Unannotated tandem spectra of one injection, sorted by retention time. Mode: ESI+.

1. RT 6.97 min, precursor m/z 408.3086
mass: [81.017,94.023,178.116,250.170,266.165]
rel_int: [100,35,33,35,27]

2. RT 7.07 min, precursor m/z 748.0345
mass: [164.950,167.931,449.948,521.933,523.975,655.956,676.004,693.982,748.033]
rel_int: [15,2,21,10,3,7,18,100,3]

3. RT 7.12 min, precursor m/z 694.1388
mass: [369.043,506.059,526.610,600.097,601.121,694.138]
rel_int: [6,51,3,100,13,48]

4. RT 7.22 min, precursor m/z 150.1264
mass: [114.090,132.098,150.125]
rel_int: [15,13,100]

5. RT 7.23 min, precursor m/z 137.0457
mass: [80.052,95.060,137.045]
rel_int: [8,2,100]

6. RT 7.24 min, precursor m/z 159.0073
mass: [64.976]
rel_int: [100]

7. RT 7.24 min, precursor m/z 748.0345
mass: [68.971,137.992,155.980,196.967,203.985,337.170,422.289,449.947,479.980,523.935,563.953,693.977,748.042]
rel_int: [29,15,78,25,28,28,31,34,49,37,15,100,37]

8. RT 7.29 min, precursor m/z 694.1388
mass: [506.051,600.000,600.101,600.169,601.119,694.130]
rel_int: [100,6,47,33,4,66]

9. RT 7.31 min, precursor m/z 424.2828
mass: [89.059,96.988,195.117]
rel_int: [100,18,27]

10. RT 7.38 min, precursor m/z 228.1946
mass: [81.067,83.085,95.088,121.088,151.151]
rel_int: [51,100,51,11,3]

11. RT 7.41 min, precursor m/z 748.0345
mass: [154.993,215.959,245.942,265.012,379.030,449.936,450.030,501.947,521.955,543.950,563.926,623.764,675.927,693.976,694.096,694.673]
rel_int: [61,11,13,74,47,32,4,12,9,22,15,8,12,100,15,7]

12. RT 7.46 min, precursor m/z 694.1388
mass: [168.074,430.021,448.946,506.051,508.171,600.085,601.080,601.159,694.143]
rel_int: [14,2,3,64,2,68,11,2,100]

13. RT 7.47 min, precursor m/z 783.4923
mass: [66.075,121.052,121.112,364.926,383.139,439.202,495.263,496.270,551.318,723.374]
rel_int: [3,67,5,5,52,100,21,6,44,7]

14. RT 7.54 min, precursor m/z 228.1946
mass: [69.070,71.046,83.081,109.099,133.099]
rel_int: [100,57,87,86,28]

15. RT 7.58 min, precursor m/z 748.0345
mass: [182.046,319.939,388.957,560.265,616.016,676.000,676.902,693.991,748.036]
rel_int: [10,17,5,3,14,12,5,100,13]

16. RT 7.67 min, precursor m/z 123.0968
mass: [53.034]
rel_int: [100]

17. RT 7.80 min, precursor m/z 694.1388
mass: [271.198,273.216,379.111,506.073,506.189,600.100,694.137]
rel_int: [6,9,27,18,2,100,26]

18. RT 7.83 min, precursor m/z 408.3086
mass: [81.016,87.037,94.113,108.041,108.087,133.090,136.068,178.118]
rel_int: [65,6,9,35,6,100,59,16]

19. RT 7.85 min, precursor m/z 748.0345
mass: [140.011,151.091,228.898,337.921,523.962,543.943,544.199,551.324,559.359,561.952,655.968,675.955,693.981,748.041]
rel_int: [5,33,30,62,17,35,5,10,19,41,13,9,63,100]

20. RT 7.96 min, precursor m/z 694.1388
mass: [122.014,327.954,328.004,351.021,353.918,506.053,600.088,694.138]
rel_int: [15,2,3,3,14,61,100,34]

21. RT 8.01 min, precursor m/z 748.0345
mass: [55.053,181.001,227.893,348.970,544.939,592.004,635.943,669.406,673.457,675.972,693.978,748.042]
rel_int: [70,51,12,53,19,18,20,8,10,17,100,45]

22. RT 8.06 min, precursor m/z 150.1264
mass: [70.063,135.103,135.185,150.128]
rel_int: [12,18,1,100]

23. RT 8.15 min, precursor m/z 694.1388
mass: [349.024,430.006,506.066,508.042,600.091,600.998,694.131]
rel_int: [20,12,89,3,100,7,100]

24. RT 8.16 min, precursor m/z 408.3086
mass: [69.066,81.018,94.024,95.031,108.042]
rel_int: [37,100,31,15,62]

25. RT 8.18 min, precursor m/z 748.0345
mass: [134.988,254.055,299.927,319.928,362.922,409.992,450.934,451.000,564.007,675.979,693.994]
rel_int: [20,3,3,16,17,4,11,3,16,23,100]

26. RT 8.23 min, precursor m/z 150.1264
mass: [121.085,121.151,135.103,150.127]
rel_int: [15,1,13,100]

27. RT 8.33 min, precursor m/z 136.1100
mass: [55.055,78.050,108.984,136.113]
rel_int: [8,10,1,100]

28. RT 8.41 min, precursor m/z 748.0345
mass: [337.945,469.954,525.986,541.936,561.939,675.977,693.975,697.065,748.037]
rel_int: [4,3,4,7,5,23,100,6,76]

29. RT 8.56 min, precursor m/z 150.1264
mass: [121.088,134.090,135.108,150.126]
rel_int: [11,4,23,100]

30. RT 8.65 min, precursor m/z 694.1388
mass: [122.007,214.037,280.703,281.799,430.011,506.050,600.107,601.110,694.134]
rel_int: [11,12,2,9,3,99,73,13,100]

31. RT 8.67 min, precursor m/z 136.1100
mass: [105.066,106.071,136.112]
rel_int: [13,10,100]

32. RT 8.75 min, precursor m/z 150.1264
mass: [60.054,70.066,93.066,121.083,150.126]
rel_int: [48,13,13,12,100]

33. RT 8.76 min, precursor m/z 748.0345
mass: [297.925,318.923,337.931,388.989,409.938,552.017,561.952,672.533,673.973,675.969,693.988,694.760]
rel_int: [9,17,13,14,6,5,19,3,21,11,100,3]

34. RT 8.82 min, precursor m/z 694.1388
mass: [71.088,167.067,369.048,412.003,430.060,506.052,506.240,507.054,600.092]
rel_int: [39,12,18,13,9,38,3,12,100]

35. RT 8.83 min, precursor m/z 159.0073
mass: [53.838,64.977,65.024]
rel_int: [12,100,8]

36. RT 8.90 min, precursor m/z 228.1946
mass: [83.079,95.084,109.095,111.112,220.156]
rel_int: [38,100,21,29,6]

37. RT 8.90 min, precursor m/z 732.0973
mass: [109.101,182.038,290.976,291.042,291.079,703.372]
rel_int: [100,55,7,22,10,4]

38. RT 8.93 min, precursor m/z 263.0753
mass: [143.034,202.770]
rel_int: [100,12]

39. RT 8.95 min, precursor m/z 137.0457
mass: [110.035,137.046]
rel_int: [28,100]

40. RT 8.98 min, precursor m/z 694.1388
mass: [278.007,294.002,307.230,412.009,430.011,433.024,506.056,524.077,600.087]
rel_int: [88,17,4,17,48,9,100,24,95]

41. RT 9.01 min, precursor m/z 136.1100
mass: [119.032,121.088,136.111]
rel_int: [16,2,100]

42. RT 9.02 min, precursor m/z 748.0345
mass: [59.048,155.974,354.886,561.941,635.971,675.979,676.987,693.995,716.406]
rel_int: [100,23,8,8,7,43,41,71,19]

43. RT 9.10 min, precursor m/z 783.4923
mass: [121.048,181.007,321.085,374.265,413.092,439.187,495.256,551.320,647.277,647.319,717.458]
rel_int: [100,45,5,7,6,30,12,16,15,10,42]

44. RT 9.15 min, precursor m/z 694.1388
mass: [273.286,367.035,506.051,600.089,600.525,601.096,694.141]
rel_int: [7,23,31,100,3,25,69]

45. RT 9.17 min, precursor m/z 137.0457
mass: [81.057,82.060,137.047]
rel_int: [24,9,100]

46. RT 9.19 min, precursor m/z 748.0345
mass: [55.055,432.921,436.935,451.954,561.867,675.981,686.195,693.985,748.039]
rel_int: [78,15,13,16,20,5,4,79,100]

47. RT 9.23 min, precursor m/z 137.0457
mass: [57.999,93.064,137.044]
rel_int: [2,6,100]

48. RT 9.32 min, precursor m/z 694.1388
mass: [335.973,368.067,373.226,506.050,507.037,600.098,694.140]
rel_int: [10,6,5,60,8,100,38]

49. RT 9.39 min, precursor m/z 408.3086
mass: [81.017,95.030,122.052,250.171]
rel_int: [100,57,82,44]

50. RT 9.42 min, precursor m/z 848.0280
mass: [96.919,227.005,247.899,278.971,373.106,563.947,660.947,675.961,734.038,807.989]
rel_int: [28,11,30,22,13,49,28,12,4,100]

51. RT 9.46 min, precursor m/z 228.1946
mass: [55.048,81.067,97.099,105.067,123.114,149.123]
rel_int: [14,39,13,10,100,17]

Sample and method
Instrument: 6530A Q-TOF LC/MS
Preparation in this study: Standards analysed by LC-MS/MS on an Agilent 6530A Q-TOF with collision energies of 10, 20 and 30 eV.
Sample: run type: standard
Project: Schizokinen and its analogues - MS2 - molecular networking
Repository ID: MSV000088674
